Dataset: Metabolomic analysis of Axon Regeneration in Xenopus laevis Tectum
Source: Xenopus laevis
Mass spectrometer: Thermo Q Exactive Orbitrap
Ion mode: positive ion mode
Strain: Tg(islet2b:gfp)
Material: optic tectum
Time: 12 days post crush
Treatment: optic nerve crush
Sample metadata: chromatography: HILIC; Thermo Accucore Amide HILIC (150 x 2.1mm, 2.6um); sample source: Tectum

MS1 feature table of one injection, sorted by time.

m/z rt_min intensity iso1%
279.0927 0.31 1.4e6 18
146.1173 0.31 1.1e6 7
167.1540 0.31 9.5e5 10
352.1815 0.31 9.2e5 23
113.1074 0.31 8.5e5 7
282.3149 0.31 6.4e5 21
300.3253 0.31 5.9e5 18
263.0882 0.31 5.1e5 17
217.1042 0.31 4.7e5 8
360.3613 0.31 4.7e5 25
353.1443 0.31 4.4e5 25
233.2007 0.31 4.4e5 16
286.3370 0.31 4.1e5 4
139.1227 0.31 4.1e5 7
344.2269 0.31 4.0e5 14
273.1665 0.31 4.0e5 13
324.1503 0.31 3.9e5 17
305.1562 0.31 3.9e5 13
318.2913 0.31 3.7e5 19
261.1302 0.31 3.3e5 9
388.2529 0.31 3.3e5 17
300.2008 0.31 3.3e5 13
125.1073 0.31 3.2e5 7
118.0863 0.31 2.8e5 -
337.1455 0.31 2.8e5 18
118.1227 0.31 2.3e5 -
349.1822 0.31 2.3e5 18
346.3094 0.31 2.2e5 25
284.2061 0.31 2.1e5 15
132.1018 0.31 2.1e5 -
144.9819 0.31 2.0e5 -
277.1134 0.31 2.0e5 20
196.2056 0.31 1.9e5 -
328.2320 0.31 1.9e5 15
203.1750 0.31 1.9e5 11
313.1976 0.31 1.9e5 19
215.1250 0.31 1.8e5 -
228.2681 0.31 1.8e5 16
318.2783 0.31 1.5e5 20
493.3121 0.31 1.4e5 -
393.2082 0.31 1.4e5 -
476.3052 0.31 1.4e5 -
130.1589 0.31 1.4e5 -
240.1799 0.31 1.4e5 -
326.3772 0.31 1.4e5 27
296.2940 0.31 1.4e5 25
444.3306 0.31 1.3e5 -
167.1541 0.38 1.1e6 10
298.3099 0.38 9.8e5 -
146.1175 0.38 9.1e5 6
74.0967 0.38 7.7e5 -
113.1075 0.38 6.3e5 -
282.3152 0.38 5.2e5 16
118.1228 0.38 1.7e5 -
132.1019 0.38 1.7e5 -
597.3389 0.38 1.3e5 32
144.9820 0.38 1.3e5 -
74.0969 0.41 1.1e6 -
279.0925 0.48 7.7e5 -
104.1068 0.52 1.2e6 -
118.0863 0.59 1.1e6 -
79.9902 0.59 1.0e6 -
69.0453 0.59 5.9e5 -
215.1250 0.59 5.8e5 -
81.0452 0.59 4.1e5 -
173.0782 0.59 3.1e5 -
285.3274 0.59 1.8e5 -
132.0030 0.59 1.8e5 -
183.1620 0.59 1.7e5 -
148.0965 0.59 1.6e5 -
338.1488 0.59 1.6e5 -
156.0418 0.59 1.3e5 -
261.1304 0.62 1.8e6 9
118.1228 0.62 1.7e6 4
132.1018 0.62 1.4e6 -
95.0608 0.62 1.3e6 -
111.0919 0.62 1.3e6 -
228.2682 0.62 1.3e6 18
346.3097 0.62 1.3e6 23
116.1071 0.62 1.2e6 -
196.2057 0.62 1.1e6 14
349.1824 0.62 1.1e6 14
277.1135 0.62 1.0e6 20
104.1090 0.62 1.0e6 -
203.1751 0.62 9.6e5 -
365.1565 0.62 9.5e5 11
326.3775 0.62 9.4e5 17
597.3388 0.62 9.2e5 39
130.1590 0.62 9.1e5 -
296.2942 0.62 9.1e5 19
553.3126 0.62 8.8e5 29
144.9820 0.62 8.7e5 -
493.3125 0.62 8.3e5 24
318.2785 0.62 8.3e5 20
631.2998 0.62 8.2e5 34
141.1384 0.62 8.1e5 -
153.1384 0.62 8.1e5 -
168.1574 0.62 7.8e5 -
641.3650 0.62 7.5e5 34
270.2787 0.62 7.4e5 16
587.2735 0.62 7.3e5 34
313.1978 0.62 7.3e5 14
100.1124 0.62 7.3e5 -
409.1826 0.62 7.3e5 16
321.1304 0.62 7.2e5 -
242.2837 0.62 7.0e5 -
331.2083 0.62 7.0e5 14
675.3258 0.62 6.8e5 37
393.2084 0.62 6.6e5 17
119.1180 0.62 6.6e5 -
182.1901 0.62 6.4e5 -
312.2890 0.62 5.9e5 -
123.0791 0.62 5.6e5 -
104.1086 0.62 5.6e5 -
527.2737 0.62 5.6e5 25
537.3388 0.62 5.5e5 28
114.1279 0.62 5.5e5 -
239.1485 0.62 5.4e5 -
685.3906 0.62 5.4e5 33
453.2086 0.62 5.3e5 -
543.2474 0.62 5.2e5 32
314.3046 0.62 5.1e5 -
368.4244 0.62 5.0e5 -
483.2472 0.62 4.9e5 -
277.1044 0.62 4.8e5 -
104.1094 0.62 4.8e5 -
719.3519 0.62 4.7e5 42
330.3148 0.62 4.7e5 -
509.2866 0.62 4.7e5 -
195.1224 0.62 4.6e5 -
91.0545 0.62 4.6e5 -
348.3253 0.62 4.5e5 22
449.2863 0.62 4.4e5 20
270.3150 0.62 4.4e5 18
155.1443 0.62 4.2e5 -
158.1537 0.62 4.1e5 -
146.9801 0.62 4.1e5 -
251.1848 0.62 4.0e5 -
497.2347 0.62 4.0e5 -
291.2159 0.62 3.9e5 -
342.3361 0.62 3.9e5 -
129.1386 0.62 3.9e5 -
581.3647 0.62 3.9e5 36
160.1330 0.62 3.8e5 -
254.2838 0.62 3.8e5 -
371.0914 0.62 3.7e5 -
302.2838 0.62 3.6e5 -
615.3258 0.62 3.6e5 32
172.1693 0.62 3.6e5 -
571.2995 0.62 3.6e5 36
108.0810 0.62 3.6e5 -
127.1230 0.62 3.5e5 -
312.3619 0.62 3.5e5 -
437.2346 0.62 3.5e5 -
366.2913 0.62 3.5e5 28
186.1850 0.62 3.3e5 -
94.0655 0.62 3.3e5 -
122.0965 0.62 3.3e5 -
655.3995 0.62 3.2e5 -
729.4176 0.62 3.1e5 43
144.1381 0.62 3.1e5 -
280.2994 0.62 3.1e5 -
233.0781 0.62 3.1e5 -
374.3409 0.62 3.0e5 -
625.3910 0.62 3.0e5 33
763.3783 0.62 3.0e5 40
742.4483 0.62 2.9e5 41
155.1541 0.62 2.9e5 -
338.2600 0.62 2.9e5 -
169.1697 0.62 2.9e5 -
101.1077 0.62 2.9e5 -
200.2006 0.62 2.9e5 -
126.1277 0.62 2.9e5 -
97.0764 0.62 2.9e5 -
228.2318 0.62 2.8e5 -
116.1435 0.62 2.8e5 -
90.9771 0.62 2.8e5 -
283.1747 0.62 2.8e5 -
659.3518 0.62 2.5e5 -
214.2162 0.62 2.5e5 -
188.1642 0.62 2.5e5 -
255.1562 0.62 2.4e5 -
258.2785 0.62 2.3e5 -
481.2608 0.62 2.3e5 -
272.2941 0.62 2.3e5 -
150.1276 0.62 2.3e5 -
541.2611 0.62 2.2e5 -
465.2602 0.62 2.2e5 -
665.4646 0.62 2.2e5 -
405.2601 0.62 2.2e5 -
174.1486 0.62 2.1e5 -
301.0745 0.62 2.1e5 -
499.2209 0.62 2.1e5 -
242.2473 0.62 2.0e5 -
136.1119 0.62 1.9e5 -
387.0862 0.62 1.9e5 -
703.3778 0.62 1.8e5 -
389.2500 0.62 1.8e5 -
752.5139 0.62 1.8e5 42
773.4425 0.62 1.8e5 -
117.1023 0.62 1.8e5 -
669.4164 0.62 1.7e5 -
128.1433 0.62 1.7e5 -
106.0653 0.62 1.7e5 -
525.2871 0.62 1.7e5 -
439.2211 0.62 1.7e5 -
405.0523 0.62 1.7e5 -
165.1384 0.62 1.6e5 -
202.1798 0.62 1.6e5 -
183.1490 0.62 1.6e5 -
807.4046 0.62 1.6e5 -
495.0892 0.62 1.6e5 -
299.3053 0.62 1.6e5 -
120.0808 0.62 1.5e5 -
328.3201 0.62 1.5e5 -
104.1182 0.62 1.5e5 -
195.1489 0.62 1.5e5 -
134.0962 0.62 1.4e5 -
104.0786 0.62 1.4e5 -
294.2789 0.62 1.4e5 -
303.1410 0.62 1.4e5 -
130.1226 0.62 1.4e5 -
200.2370 0.62 1.4e5 -
276.2684 0.62 1.3e5 -
285.3256 0.62 1.3e5 -
79.9902 0.64 4.2e5 -
479.0943 0.64 1.4e5 -
344.2270 0.67 1.7e6 19
388.2529 0.67 1.6e6 16
300.2009 0.67 1.4e6 12
566.3439 0.67 1.4e6 29
532.3830 0.67 1.4e6 33
610.3701 0.67 1.2e6 32
576.4091 0.67 1.2e6 34
432.2791 0.67 1.1e6 19
284.2061 0.67 1.1e6 13
654.3961 0.67 1.1e6 -
620.4352 0.67 1.0e6 35
488.3568 0.67 9.6e5 26
522.3179 0.67 9.5e5 25
328.2320 0.67 9.5e5 -
256.1748 0.67 8.6e5 -
698.4223 0.67 7.9e5 31
337.1455 0.67 7.7e5 -
664.4612 0.67 7.3e5 -
240.1799 0.67 7.3e5 -
476.3052 0.67 7.1e5 19
472.3620 0.67 6.8e5 25
87.0921 0.67 5.8e5 -
444.3307 0.67 5.8e5 26
372.2581 0.67 5.7e5 14
296.2423 0.67 5.3e5 -
308.2422 0.67 5.2e5 20
506.3230 0.67 4.9e5 22
478.2917 0.67 4.8e5 41
708.4876 0.67 4.7e5 36
336.2734 0.67 4.6e5 -
516.3880 0.67 4.3e5 22
284.3221 0.67 4.1e5 -
212.1487 0.67 4.1e5 -
208.1174 0.67 4.0e5 -
550.3490 0.67 4.0e5 31
416.2841 0.67 3.6e5 -
520.3314 0.67 3.5e5 29
656.3923 0.67 3.3e5 -
428.3358 0.67 3.2e5 -
268.2110 0.67 3.1e5 -
313.3203 0.67 3.1e5 -
115.1230 0.67 2.8e5 -
560.4142 0.67 2.8e5 -
462.2967 0.67 2.6e5 38
786.4745 0.67 2.5e5 38
222.1694 0.67 2.5e5 -
250.2006 0.67 2.5e5 -
350.1658 0.67 2.5e5 -
285.2895 0.67 2.3e5 -
564.3574 0.67 2.2e5 -
434.2656 0.67 2.1e5 -
400.3047 0.67 2.0e5 -
71.0820 0.67 1.9e5 -
284.3198 0.67 1.8e5 -
280.1900 0.67 1.7e5 -
271.2738 0.67 1.7e5 -
425.2859 0.67 1.7e5 -
460.3102 0.67 1.6e5 -
594.3751 0.67 1.4e5 47
278.2318 0.67 1.4e5 -
322.1341 0.67 1.4e5 -
146.0185 0.67 1.3e5 -
399.2495 0.69 1.5e5 -
394.2883 0.69 1.3e5 -
473.2633 0.74 1.7e5 -
300.2008 0.83 1.6e6 -
349.1822 0.83 1.6e6 16
488.3567 0.83 1.6e6 -
631.2992 0.83 1.5e6 30
597.3382 0.83 1.5e6 34
273.1665 0.83 1.4e6 -
409.1822 0.83 1.4e6 16
394.2882 0.83 1.4e6 -
399.2495 0.83 1.4e6 18
587.2732 0.83 1.4e6 33
493.3121 0.83 1.3e6 -
566.3439 0.83 1.3e6 -
118.0862 0.83 1.3e6 -
553.3122 0.83 1.3e6 38
365.1562 0.83 1.3e6 19
318.2782 0.83 1.3e6 17
321.1300 0.83 1.3e6 14
87.1002 0.83 1.3e6 -
95.0607 0.83 1.2e6 -
277.1133 0.83 1.2e6 -
296.2939 0.83 1.2e6 23
228.2680 0.83 1.2e6 17
337.1453 0.83 1.2e6 20
393.2082 0.83 1.1e6 18
641.3644 0.83 1.1e6 31
312.2887 0.83 1.1e6 -
326.3772 0.83 1.1e6 20
144.9818 0.83 1.1e6 -
543.2470 0.83 1.0e6 25
453.2083 0.83 1.0e6 -
509.2861 0.83 1.0e6 29
537.3383 0.83 1.0e6 31
444.3305 0.83 1.0e6 24
125.1072 0.83 9.9e5 -
118.1226 0.83 9.9e5 -
277.1041 0.83 9.9e5 -
314.3044 0.83 9.8e5 15
132.1017 0.83 9.4e5 -
87.0920 0.83 9.2e5 -
449.3473 0.83 9.2e5 -
270.2783 0.83 9.0e5 -
522.3178 0.83 8.9e5 -
449.2860 0.83 8.9e5 32
324.1502 0.83 8.9e5 -
203.1749 0.83 8.9e5 -
675.3253 0.83 8.6e5 40
483.2470 0.83 8.4e5 -
414.2141 0.83 8.4e5 -
685.3905 0.83 8.3e5 38
527.2732 0.83 7.9e5 28
141.1383 0.83 7.8e5 -
81.0452 0.83 7.6e5 -
348.3251 0.83 7.5e5 27
121.0162 0.83 7.5e5 -
571.2993 0.83 7.4e5 33
478.2917 0.83 7.3e5 33
119.1179 0.83 7.3e5 -
342.1008 0.83 7.2e5 -
437.2345 0.83 7.0e5 -
123.0790 0.83 7.0e5 -
581.3642 0.83 7.0e5 -
465.2600 0.83 6.9e5 -
139.1227 0.83 6.9e5 -
477.3421 0.83 6.7e5 -
497.2345 0.83 6.6e5 -
719.3514 0.83 6.5e5 46
302.2834 0.83 6.4e5 -
212.1487 0.83 6.4e5 -
116.1070 0.83 6.3e5 -
153.1383 0.83 6.1e5 -
242.2835 0.83 6.1e5 -
342.3356 0.83 6.1e5 -
405.2600 0.83 5.9e5 -
100.1123 0.83 5.6e5 -
499.2209 0.83 5.5e5 -
75.1003 0.83 5.5e5 -
330.3145 0.83 5.4e5 -
452.3204 0.83 5.4e5 -
313.3203 0.83 5.4e5 -
371.0912 0.83 5.2e5 6
729.4168 0.83 5.1e5 -
742.4479 0.83 5.0e5 -
366.2912 0.83 4.9e5 -
233.0780 0.83 4.7e5 -
612.3666 0.83 4.7e5 -
376.2578 0.83 4.7e5 -
615.3254 0.83 4.7e5 37
111.0918 0.83 4.7e5 -
331.2080 0.83 4.6e5 -
541.2607 0.83 4.6e5 -
763.3776 0.83 4.6e5 -
285.3273 0.83 4.6e5 -
371.2756 0.83 4.5e5 -
81.9883 0.83 4.5e5 -
195.1223 0.83 4.4e5 -
299.3050 0.83 4.3e5 -
655.3995 0.83 4.3e5 -
374.3406 0.83 4.2e5 -
155.1441 0.83 4.2e5 -
280.2992 0.83 4.2e5 -
215.1249 0.83 4.1e5 -
69.0453 0.83 4.1e5 -
368.4239 0.83 4.1e5 -
400.3045 0.83 4.0e5 -
338.2598 0.83 4.0e5 -
127.1228 0.83 3.9e5 -
301.0743 0.83 3.8e5 -
271.2738 0.83 3.8e5 -
